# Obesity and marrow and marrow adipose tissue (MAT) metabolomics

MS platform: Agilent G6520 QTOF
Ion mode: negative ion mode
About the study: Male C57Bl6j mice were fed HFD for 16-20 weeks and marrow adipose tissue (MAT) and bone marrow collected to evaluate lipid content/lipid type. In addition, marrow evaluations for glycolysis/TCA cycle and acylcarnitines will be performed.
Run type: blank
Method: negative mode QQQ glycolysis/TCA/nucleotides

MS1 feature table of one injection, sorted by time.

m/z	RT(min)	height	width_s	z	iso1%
235.922	28.78	6.1e2	38	-	-
544.301	28.78	5.7e2	8	-	-
211.933	28.80	9.1e2	62	-	-
504.290	28.80	8.7e2	64	-	-
255.822	28.80	6.9e2	12	-	-
389.121	28.80	5.8e2	27	-	-
276.933	28.81	6.9e2	45	-	-
418.234	28.81	6.8e2	37	-	-
532.312	28.81	6.0e2	26	-	-
171.140	28.83	6.8e2	4	-	-
472.257	28.85	8.9e2	5	-	-
621.316	28.85	6.9e2	7	-	-
408.286	28.85	5.7e2	17	-	-
458.230	28.85	5.5e2	18	-	-
473.270	28.86	8.6e2	18	-	-
388.135	28.86	8.3e2	73	-	-
474.253	28.86	6.1e2	6	-	-
486.259	28.88	9.9e2	30	-	-
331.102	28.88	8.0e2	36	-	-
275.109	28.88	6.6e2	33	-	-
390.254	28.88	6.2e2	42	-	-
485.274	28.88	6.1e2	10	-	-
460.241	28.88	6.0e2	12	-	-
447.276	28.88	5.9e2	11	-	-
194.909	28.91	1.1e3	26	-	-
59.015	28.95	1.1e3	10	-	-
527.281	28.95	7.7e2	21	-	-
326.022	28.95	6.6e2	42	-	-
285.102	28.95	6.2e2	12	-	-
198.956	28.96	8.0e2	17	-	-
449.292	28.96	7.2e2	6	-	-
214.914	28.96	6.2e2	9	-	-
502.262	28.98	8.4e2	40	-	-
253.018	28.98	7.4e2	15	-	-
516.286	28.98	6.6e2	20	-	-
403.002	28.98	6.0e2	12	-	-
697.352	29.01	6.9e2	53	-	-
418.226	29.01	5.9e2	5	-	-
390.128	29.01	5.8e2	22	-	-
335.905	29.03	1.1e3	65	-	-
